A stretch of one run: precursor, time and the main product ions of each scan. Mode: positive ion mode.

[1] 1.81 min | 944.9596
234.834:37.7;
405.803:66.0;
592.848:47.2;
601.910:69.8;
655.137:67.9;
677.733:64.2;
689.054:54.7;
690.910:100.0;
694.944:54.7;
696.645:39.6;
709.988:50.9;
711.596:60.4;
804.696:56.6;
807.935:30.2;
816.841:56.6;
884.032:49.1;
931.927:32.1

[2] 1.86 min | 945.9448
201.861:2.6;
267.217:18.1;
521.010:9.3;
638.757:29.0;
749.971:10.9;
778.148:17.6;
782.729:10.4;
783.503:25.4;
787.994:6.2;
856.789:6.2;
917.380:22.3;
943.995:100.0

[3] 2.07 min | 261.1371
99.862:62.5;
130.046:76.5;
132.101:64.0;
132.961:68.7;
144.002:68.7;
147.000:82.8;
198.109:62.5;
201.007:53.1;
201.098:100.0;
203.033:56.2;
205.043:59.4;
212.955:64.0;
219.938:82.8;
235.948:48.4;
236.882:64.0;
244.106:75.0;
259.126:51.6;
259.174:76.5

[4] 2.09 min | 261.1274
77.108:44.1;
130.001:57.0;
130.053:50.6;
132.102:100.0;
133.108:48.4;
198.103:47.3;
199.990:40.9;
203.036:46.2;
205.097:54.9;
216.010:41.9;
221.058:71.0;
223.134:48.4;
225.155:46.2;
234.112:46.2;
240.979:46.2;
244.117:69.9;
244.131:44.1;
244.135:53.8

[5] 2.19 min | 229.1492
87.035:61.9;
116.072:100.0;
158.009:58.7;
163.014:57.7;
163.936:43.3;
173.906:45.4;
185.167:51.6;
204.963:27.8;
208.945:40.2;
210.970:35.1;
229.150:54.6

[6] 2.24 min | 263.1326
107.968:28.1;
120.079:23.3;
143.999:39.8;
147.081:4.9;
198.103:28.1;
199.101:14.6;
203.069:42.7;
203.146:60.2;
205.082:46.6;
205.117:37.9;
239.160:35.9;
243.234:31.1;
244.941:29.1;
261.127:100.0;
261.171:36.9

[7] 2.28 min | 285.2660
110.144:39.8;
136.945:27.1;
221.956:21.8;
241.152:26.3;
243.238:36.1;
243.302:8.3;
248.891:25.6;
266.093:12.8;
269.143:21.8;
283.157:100.0;
283.229:23.3

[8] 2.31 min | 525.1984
162.989:87.3;
235.060:61.8;
235.087:87.3;
283.156:60.0;
289.141:78.2;
405.090:54.5;
413.263:69.1;
419.154:67.3;
426.833:63.6;
438.224:80.0;
469.037:54.5;
469.248:90.9;
514.204:67.3;
515.753:54.5;
516.753:69.1;
518.278:80.0;
522.232:70.9;
523.233:100.0

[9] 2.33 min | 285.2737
105.922:41.8;
115.075:55.1;
173.099:55.1;
183.974:52.1;
216.024:39.8;
216.900:39.8;
234.115:19.4;
241.004:50.0;
243.231:50.0;
244.222:36.7;
261.245:42.8;
283.120:100.0;
283.145:71.4

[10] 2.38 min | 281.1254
162.174:67.2;
167.080:56.9;
177.150:65.5;
210.037:12.1;
223.105:81.0;
225.089:87.9;
229.753:70.7;
239.049:58.6;
261.171:39.7;
263.240:100.0

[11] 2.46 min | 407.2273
136.082:48.0;
210.029:39.0;
212.111:26.0;
233.162:29.0;
253.100:29.0;
262.160:30.0;
263.137:36.0;
283.052:31.0;
290.066:36.0;
291.162:45.0;
319.971:40.0;
325.147:49.0;
341.247:32.0;
346.880:35.0;
350.284:32.0;
379.088:58.0;
405.202:100.0;
405.224:62.0

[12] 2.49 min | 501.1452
136.080:58.2;
153.166:65.8;
195.028:53.2;
211.115:64.6;
239.893:60.8;
242.127:100.0;
249.032:57.0;
283.139:53.2;
337.032:53.2;
380.938:54.4;
397.194:64.6;
434.698:69.6;
453.245:70.9;
453.686:65.8;
485.533:62.0;
489.501:59.5;
489.721:69.6;
499.307:62.0

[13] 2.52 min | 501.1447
149.864:57.4;
156.077:60.6;
198.134:72.1;
199.074:88.5;
215.057:45.9;
283.149:68.8;
306.178:57.4;
344.087:65.5;
347.233:60.6;
381.875:67.2;
383.670:75.4;
387.281:77.1;
416.198:100.0;
429.527:72.1;
431.431:88.5;
453.826:70.5;
465.243:65.5;
486.248:65.5

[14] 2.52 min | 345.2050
98.029:33.9;
115.843:43.8;
116.066:29.8;
141.106:37.2;
166.086:33.1;
185.086:100.0;
186.116:30.6;
228.127:38.0;
229.117:29.8;
232.291:39.7;
257.114:46.3;
282.191:34.7;
291.101:33.1;
300.997:42.1;
307.112:38.0;
310.179:41.3;
312.109:37.2;
330.675:40.5

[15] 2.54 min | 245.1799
95.082:78.5;
114.059:67.8;
132.106:55.3;
132.129:60.7;
135.051:55.3;
144.107:100.0;
169.085:67.8;
197.132:83.9;
198.123:46.4;
203.155:80.3;
207.140:83.9;
209.156:62.5;
211.141:67.8;
215.147:82.2;
225.131:85.7;
230.106:69.7;
243.085:53.5;
243.129:41.1

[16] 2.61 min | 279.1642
120.083:100.0;
166.084:52.9;
190.071:31.4;
195.913:24.6;
203.101:20.9;
213.917:22.0;
230.952:25.7;
231.104:21.5;
233.163:22.0;
235.014:20.4;
239.074:22.5;
248.079:26.2;
260.795:37.2;
262.176:28.3;
265.143:19.9;
272.038:20.4;
277.047:19.4;
277.181:30.9

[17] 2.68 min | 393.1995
96.080:61.6;
153.087:67.7;
197.121:75.4;
201.123:67.7;
210.259:86.2;
211.141:66.1;
227.055:66.1;
229.117:83.1;
233.172:89.2;
261.116:64.6;
263.130:69.2;
291.104:84.6;
335.411:100.0;
349.193:63.1;
360.685:70.8;
382.844:72.3;
391.199:80.0;
391.262:63.1

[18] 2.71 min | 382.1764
103.037:87.3;
120.079:82.5;
136.077:58.7;
155.106:100.0;
188.103:63.5;
194.145:54.0;
227.181:55.5;
236.141:74.6;
280.099:88.9;
295.005:82.5;
297.153:55.5;
313.264:71.4;
350.910:65.1;
351.171:74.6;
361.222:55.5;
379.216:55.5;
380.073:57.1;
380.232:74.6

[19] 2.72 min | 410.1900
137.098:93.9;
174.059:69.4;
210.118:100.0;
265.152:77.6;
278.153:91.9;
279.174:63.3;
281.083:87.8;
295.176:73.5;
299.080:85.7;
309.128:69.4;
321.068:85.7;
345.695:91.9;
360.145:89.8;
369.030:69.4;
379.859:85.7;
380.139:95.9;
384.681:85.7;
408.231:91.9

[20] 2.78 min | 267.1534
123.117:98.0;
173.057:66.7;
193.002:45.1;
197.121:84.3;
197.930:88.3;
206.093:92.1;
213.961:76.5;
229.021:62.7;
243.076:43.1;
249.113:76.5;
250.116:100.0;
265.110:60.8;
265.137:78.4

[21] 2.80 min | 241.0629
177.094:100.0;
181.081:89.1;
183.061:80.0;
191.162:50.9;
198.022:50.9;
199.054:89.1;
199.074:43.6;
206.090:90.9;
207.134:74.5;
223.132:56.4;
231.004:72.7;
239.089:65.4;
239.136:52.7

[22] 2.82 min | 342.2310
89.061:36.0;
105.033:32.8;
125.066:32.8;
136.077:36.0;
147.000:40.0;
152.082:41.6;
153.056:68.0;
185.173:36.0;
199.183:43.2;
213.160:42.4;
227.175:33.6;
263.037:36.0;
312.152:32.0;
320.662:44.0;
327.099:32.8;
331.947:45.6;
332.684:36.0;
340.180:100.0

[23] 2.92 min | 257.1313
137.133:76.9;
156.963:59.6;
174.968:76.9;
180.073:80.8;
186.007:46.2;
191.112:76.9;
193.140:86.5;
197.118:100.0;
199.068:92.3;
201.004:96.2;
213.111:96.2;
219.009:86.5;
223.081:53.8;
249.060:67.3

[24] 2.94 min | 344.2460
128.070:37.1;
132.104:34.3;
137.056:39.9;
151.079:38.5;
181.049:54.5;
185.166:65.0;
192.109:34.3;
206.816:36.4;
213.162:100.0;
214.159:35.0;
263.117:47.6;
279.829:42.7;
307.192:56.6;
309.117:39.9;
316.155:38.5;
316.824:38.5;
320.123:49.0;
320.359:46.9

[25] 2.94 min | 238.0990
109.058:43.1;
113.062:29.3;
120.078:100.0;
121.065:36.7;
121.087:44.0;
127.052:22.9;
131.056:27.5;
137.028:43.1;
145.059:33.9;
159.062:51.4;
163.862:27.5;
169.060:36.7;
176.993:40.4;
181.045:95.4;
192.105:46.8;
195.064:42.2;
198.961:37.6;
212.972:40.4

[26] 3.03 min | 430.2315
119.043:62.8;
121.102:68.5;
141.827:60.0;
149.010:60.0;
159.067:55.7;
199.065:84.2;
235.154:91.4;
251.103:57.1;
260.204:65.7;
263.143:57.1;
307.160:85.7;
313.105:70.0;
329.178:67.1;
407.666:90.0;
420.879:75.7;
428.179:57.1;
428.244:100.0;
428.290:71.4

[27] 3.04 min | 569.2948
107.091:76.4;
234.050:100.0;
263.712:69.4;
278.164:68.1;
361.180:77.8;
411.085:88.9;
446.024:72.2;
451.535:63.9;
498.676:86.1;
506.967:66.6;
521.627:79.1;
531.487:63.9;
543.298:65.3;
556.294:68.1;
560.268:70.8;
561.187:90.2;
566.788:73.6;
567.257:83.3

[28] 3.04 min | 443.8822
123.044:80.7;
203.140:98.3;
221.126:75.4;
223.125:89.4;
236.110:89.4;
267.142:77.2;
318.179:85.9;
355.131:71.9;
392.223:96.5;
393.241:71.9;
405.218:96.5;
411.133:87.7;
427.178:91.2;
437.233:89.4;
440.255:80.7;
441.262:100.0;
441.484:89.4;
442.293:85.9

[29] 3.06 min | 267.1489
122.028:87.9;
129.063:66.2;
136.094:70.3;
181.966:63.5;
183.052:67.6;
203.075:69.0;
205.082:59.5;
207.149:85.2;
211.222:75.7;
223.093:59.5;
245.081:63.5;
246.076:66.2;
249.083:94.6;
249.116:90.5;
250.113:100.0;
251.116:63.5;
255.099:63.5;
265.109:97.3

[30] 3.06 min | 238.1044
103.056:63.3;
111.015:100.0;
120.079:58.1;
120.099:37.8;
142.079:50.0;
144.069:34.7;
146.073:33.7;
146.812:40.8;
159.068:52.0;
173.115:44.9;
181.044:31.6;
183.947:52.0;
192.105:46.9;
193.107:28.6;
214.156:51.0;
220.095:40.8;
236.138:39.8;
236.181:52.0

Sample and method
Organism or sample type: Homo sapiens
Mass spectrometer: maXis
Preparation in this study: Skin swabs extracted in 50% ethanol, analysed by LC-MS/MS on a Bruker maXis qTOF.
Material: facial skin swab
Time: day 1
Data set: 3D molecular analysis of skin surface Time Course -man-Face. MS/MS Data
